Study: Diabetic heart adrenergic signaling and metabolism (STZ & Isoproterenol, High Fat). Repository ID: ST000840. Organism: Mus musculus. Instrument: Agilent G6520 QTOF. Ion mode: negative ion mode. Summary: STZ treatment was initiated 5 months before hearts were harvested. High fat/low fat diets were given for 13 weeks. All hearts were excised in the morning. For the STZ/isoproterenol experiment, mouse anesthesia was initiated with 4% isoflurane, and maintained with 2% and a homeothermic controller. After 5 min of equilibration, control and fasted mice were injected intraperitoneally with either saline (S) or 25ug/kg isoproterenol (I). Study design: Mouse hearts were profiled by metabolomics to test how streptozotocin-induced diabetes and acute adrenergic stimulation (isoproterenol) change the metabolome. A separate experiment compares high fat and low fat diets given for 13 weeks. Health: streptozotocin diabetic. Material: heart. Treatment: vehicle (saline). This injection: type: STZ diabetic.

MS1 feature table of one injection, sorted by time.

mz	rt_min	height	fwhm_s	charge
565.520	0.24	1.3e3	15	-
873.558	0.25	1.1e3	21	-
701.469	0.25	1.0e3	11	-
874.511	0.25	9.2e2	7	-
863.541	0.42	1.1e3	6	-
897.580	0.42	9.4e2	30	-
232.990	0.47	1.0e3	7	-
700.511	0.47	8.4e2	11	-
289.047	0.48	1.0e3	8	-
871.568	0.50	1.1e3	18	-
874.494	0.52	9.6e2	11	-
603.936	0.58	8.4e2	35	-
873.561	0.62	8.4e2	25	-
232.988	0.62	8.4e2	5	-
700.501	0.63	8.3e2	27	-
774.510	0.65	9.3e2	11	-
817.591	0.73	8.7e2	11	-
592.841	0.77	8.2e2	58	-
672.524	0.78	9.0e2	33	-
813.501	0.83	1.1e3	65	-
750.508	0.83	9.2e2	19	1
465.106	0.85	1.2e3	28	-
791.872	0.85	8.1e2	12	-
232.989	0.87	9.0e2	5	-
249.024	0.87	8.6e2	12	-
874.510	0.88	8.8e2	16	-
864.439	0.93	9.6e2	22	-
817.583	1.05	1.0e3	11	-
232.992	1.05	8.7e2	13	-
677.459	1.08	1.4e3	74	-
767.512	1.08	8.2e2	37	-
233.032	1.15	9.0e2	26	-
519.088	1.16	9.8e2	37	-
650.551	1.16	8.7e2	7	-
698.498	1.20	9.7e2	22	-
791.851	1.25	9.7e2	7	-
870.567	1.25	8.6e2	24	-
702.477	1.25	8.5e2	15	-
247.033	1.28	1.2e3	20	-
724.504	1.28	1.1e3	24	-
699.494	1.30	1.1e3	52	-
820.577	1.30	9.5e2	44	-
791.752	1.35	1.4e3	8	-
872.554	1.36	1.2e3	28	-
208.060	1.38	9.2e2	26	-
232.989	1.41	1.0e3	41	-
256.223	1.43	1.3e3	14	-
331.251	1.46	1.5e3	62	-
407.138	1.46	1.0e3	37	-
701.471	1.48	1.9e3	68	-
619.559	1.48	9.2e2	29	1
120.031	1.48	8.9e2	22	-
271.085	1.50	1.1e3	41	-
746.486	1.50	8.4e2	19	-
305.233	1.51	1.1e3	15	-
289.046	1.51	9.9e2	7	-
601.211	1.51	8.5e2	10	-
657.537	1.53	1.2e3	23	-
703.469	1.53	1.1e3	71	-
795.563	1.53	9.7e2	23	-
702.478	1.53	9.4e2	14	-
650.549	1.55	1.7e3	14	1
465.112	1.55	1.4e3	30	-
146.019	1.55	8.4e2	28	-
198.944	1.55	8.3e2	11	-
327.217	1.56	3.0e3	66	1
678.566	1.56	1.0e3	19	-
679.477	1.56	8.2e2	13	-
309.208	1.58	2.8e3	30	-
673.519	1.58	8.4e2	11	-
461.270	1.60	1.8e3	4	1
208.060	1.60	8.8e2	15	-
672.520	1.61	1.2e3	35	-
938.960	1.63	8.7e2	60	-
122.960	1.65	3.8e3	15	-
188.927	1.65	2.1e3	16	-
874.501	1.65	1.3e3	55	-
246.884	1.65	1.1e3	14	-
199.795	1.65	8.8e2	5	-
233.033	1.66	1.3e3	14	-
402.119	1.66	1.2e3	5	-
275.092	1.66	1.1e3	10	-
388.115	1.68	1.9e3	8	-
331.088	1.68	1.1e3	9	-
316.045	1.68	1.1e3	6	-
502.233	1.68	1.0e3	7	-
208.922	1.68	1.0e3	14	-
345.074	1.69	4.0e3	9	1
339.019	1.69	1.7e3	9	-
327.008	1.69	1.5e3	8	-
470.234	1.69	1.4e3	10	-
433.273	1.69	1.4e3	6	-
286.894	1.69	1.3e3	10	-
389.105	1.69	1.2e3	11	-
317.083	1.69	8.4e2	7	-
180.918	1.69	8.2e2	7	-
247.029	1.71	4.2e3	9	-
274.038	1.71	2.9e3	8	1
249.025	1.71	1.7e3	10	-
487.260	1.71	1.2e3	17	-
